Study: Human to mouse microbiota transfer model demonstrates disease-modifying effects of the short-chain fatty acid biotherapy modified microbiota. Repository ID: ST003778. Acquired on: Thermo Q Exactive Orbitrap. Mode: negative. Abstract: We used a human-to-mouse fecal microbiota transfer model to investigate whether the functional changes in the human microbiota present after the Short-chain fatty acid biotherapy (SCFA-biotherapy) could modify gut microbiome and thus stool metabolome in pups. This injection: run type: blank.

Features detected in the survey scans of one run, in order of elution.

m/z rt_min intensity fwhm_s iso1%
460.7739 15.70 5.7e4 6 -
506.7502 15.70 4.8e4 17 -
604.6989 15.70 4.5e4 11 -
415.8036 15.70 4.2e4 13 -
770.6296 15.70 4.0e4 16 -
597.3862 15.70 3.5e4 14 -
534.7390 15.70 3.4e4 8 -
117.0192 15.72 1.1e5 48 -
648.6900 15.72 8.3e4 33 -
266.9136 15.72 4.8e4 52 -
606.6961 15.72 3.4e4 10 -
212.8347 15.73 3.9e4 13 -
545.7327 15.73 3.6e4 15 -
664.6652 15.75 8.7e4 34 -
262.8776 15.75 6.9e4 26 -
362.8228 15.75 5.7e4 39 -
676.6802 15.75 3.4e4 13 -
546.7349 15.75 3.3e4 7 -
462.7697 15.77 5.4e4 25 -
453.7682 15.77 5.3e4 31 -
566.7113 15.78 7.1e4 8 -
520.7269 15.78 6.0e4 10 -
626.7150 15.78 5.9e4 30 -
147.0298 15.78 5.7e4 68 -
328.8498 15.78 5.6e4 48 -
162.9404 15.78 4.3e4 25 -
143.0349 15.78 3.9e4 32 -
666.6570 15.80 4.5e4 8 -
550.7335 15.80 4.1e4 10 -
526.7572 15.81 8.4e4 17 -
586.7012 15.81 7.0e4 26 -
466.7608 15.81 5.7e4 32 -
460.7773 15.81 4.1e4 7 -
123.8975 15.81 3.7e4 8 -
160.9633 15.83 5.3e4 9 -
503.7439 15.83 4.8e4 15 -
716.4735 15.83 4.1e4 73 -
490.2340 15.83 3.7e4 8 -
92.9672 15.83 3.6e4 8 -
686.6502 15.84 7.4e4 35 -
103.0147 15.86 4.8e4 22 -
450.7886 15.86 4.6e4 7 -
792.6135 15.86 4.6e4 10 -
113.0243 15.86 4.5e4 51 -
160.9727 15.86 3.8e4 7 -
595.7100 15.86 3.4e4 11 -
564.7127 15.88 1.4e5 39 -
116.9504 15.88 9.3e4 17 -
461.7543 15.88 5.6e4 13 -
431.7819 15.89 3.4e4 5 -
570.7268 15.91 6.1e4 36 -
506.7488 15.91 3.9e4 7 -
404.8255 15.92 1.1e5 46 -
164.0089 15.92 4.6e4 15 -
522.7236 15.92 4.0e4 18 -
207.9985 15.94 8.0e4 15 -
129.0193 15.94 3.9e4 14 -
88.0402 15.94 3.5e4 9 -
666.6639 15.94 3.5e4 5 -
222.1576 15.94 3.2e4 7 -
151.0399 15.95 4.1e4 14 -
98.9488 15.95 4.1e4 25 -
192.0247 15.95 3.9e4 11 -
280.8752 15.95 3.3e4 10 -
550.7212 15.97 6.2e4 10 -
239.1400 15.97 5.3e4 9 -
561.7099 15.97 4.4e4 12 -
166.0608 15.97 3.7e4 10 -
542.7309 15.98 9.3e4 59 -
344.8236 15.98 9.0e4 123 -
378.7979 15.98 5.6e4 43 -
384.8419 15.98 4.1e4 61 -
498.7387 16.00 9.9e4 36 -
104.0352 16.00 5.8e4 28 -
560.7030 16.00 3.8e4 8 -
148.0349 16.00 3.8e4 12 -
160.9250 16.00 3.8e4 13 -
143.0347 16.00 3.3e4 10 -
400.7887 16.02 8.3e4 33 -
682.6363 16.02 4.6e4 11 -
250.1445 16.02 3.3e4 15 -
704.6906 16.03 4.7e4 7 -
770.6316 16.03 4.4e4 11 -
157.0867 16.03 4.1e4 6 -
317.0477 16.03 3.4e4 5 -
680.6407 16.05 8.4e4 39 -
586.7004 16.05 5.3e4 11 -
116.9471 16.05 5.3e4 7 -
511.7309 16.05 4.3e4 13 -
107.9340 16.05 4.2e4 54 -
130.9752 16.06 4.7e4 16 -
91.0220 16.06 4.5e4 19 -
129.0922 16.06 3.6e4 5 -
304.8702 16.08 1.4e5 43 -
500.7382 16.08 9.5e4 37 -
205.1597 16.08 4.1e4 21 -
198.8969 16.08 4.0e4 13 -
602.6750 16.09 7.3e4 34 -
592.7113 16.09 5.5e4 8 -
240.8848 16.09 5.2e4 10 -
124.0015 16.09 4.3e4 7 -
482.7976 16.09 3.8e4 8 -
94.9641 16.11 7.9e4 41 -
123.9805 16.11 5.8e4 24 -
718.5995 16.12 8.2e4 23 -
277.2170 16.12 4.5e4 7 -
116.9285 16.14 4.5e4 19 -
620.6688 16.16 5.1e4 4 -
103.0147 16.16 3.8e4 6 -
618.6482 16.17 8.4e4 40 -
702.6232 16.17 7.0e4 33 -
160.9630 16.19 9.9e4 18 -
482.7347 16.19 8.8e4 35 -
598.6616 16.19 7.0e4 18 -
239.1398 16.19 6.3e4 11 -
490.7520 16.19 5.7e4 10 -
210.8817 16.19 5.5e4 7 -
552.2271 16.19 5.0e4 19 -
116.9442 16.20 1.4e5 24 -
642.6899 16.20 8.8e4 99 -
516.7129 16.20 6.9e4 12 -
266.0105 16.20 6.0e4 18 -
444.7732 16.22 4.3e4 8 -
552.6789 16.22 4.1e4 6 -
174.9233 16.22 3.8e4 9 -
636.6818 16.23 8.8e4 6 -
171.1389 16.23 6.0e4 35 -
272.8642 16.23 5.8e4 48 -
119.0502 16.23 5.3e4 7 -
284.2676 16.25 5.9e4 13 -
165.0555 16.25 5.5e4 20 -
115.0037 16.25 3.6e4 9 -
580.6883 16.26 1.3e5 48 -
504.7813 16.26 8.2e4 45 -
137.1044 16.26 5.3e4 7 -
459.7538 16.26 4.7e4 8 -
116.9344 16.26 4.4e4 11 -
204.9396 16.28 5.5e4 11 -
451.3607 16.29 6.0e4 18 -
261.1372 16.29 5.9e4 20 -
116.9753 16.31 1.2e5 9 -
160.9267 16.31 9.5e4 17 -
508.7306 16.31 9.1e4 13 -
160.9747 16.31 7.4e4 11 -
98.9486 16.31 6.0e4 14 -
116.9505 16.33 1.7e5 20 -
116.9662 16.33 1.5e5 10 -
679.5011 16.33 6.6e4 14 -
500.7737 16.33 5.8e4 10 -
741.4963 16.34 1.3e5 154 -
525.2084 16.34 1.1e5 51 -
720.6649 16.34 7.7e4 15 -
734.5759 16.34 5.8e4 18 -
144.9811 16.34 5.7e4 7 -
126.9049 16.34 3.7e4 6 -
157.9402 16.36 7.5e4 75 -
88.8184 16.36 4.0e4 6 -
103.0036 16.37 1.3e5 30 -
154.9090 16.37 6.8e4 18 -
228.2047 16.37 4.9e4 7 -
160.9711 16.39 1.0e5 7 -
660.6631 16.39 8.2e4 17 -
222.9237 16.40 7.8e4 14 -
394.7746 16.40 7.3e4 32 -
856.5117 16.40 5.8e4 7 -
249.0257 16.40 5.3e4 7 -
460.7496 16.42 1.2e5 52 -
123.9804 16.42 9.5e4 38 -
235.1212 16.42 6.7e4 105 -
500.7399 16.42 6.5e4 6 -
164.0351 16.42 6.5e4 37 -
136.9228 16.42 4.7e4 20 -
372.2216 16.43 1.3e5 50 -
539.7302 16.43 6.2e4 8 -
194.9368 16.43 5.8e4 14 -
282.2522 16.43 5.2e4 9 -
129.0556 16.43 4.5e4 9 -
160.9625 16.45 1.5e5 19 -
284.9867 16.45 1.1e5 12 -
115.0399 16.45 7.0e4 19 -
582.6854 16.45 6.8e4 38 -
173.9203 16.45 3.6e4 13 -
758.6184 16.47 9.2e4 22 -
160.9674 16.47 7.6e4 19 -
174.9231 16.47 4.6e4 8 -
161.9452 16.48 8.7e4 47 -
566.6989 16.50 6.1e4 11 -
140.9731 16.51 5.7e4 7 -
220.8783 16.51 4.3e4 9 -
98.9489 16.53 1.3e5 15 -
220.1467 16.53 1.3e5 34 -
622.7094 16.53 9.6e4 48 -
609.6854 16.53 6.2e4 6 -
742.6459 16.53 5.9e4 11 -
134.9700 16.54 1.3e5 57 -
256.8708 16.54 1.1e5 17 -
720.6661 16.54 9.7e4 31 -
486.7491 16.54 6.6e4 8 -
490.3056 16.56 1.3e5 131 -
143.1076 16.56 8.5e4 34 -
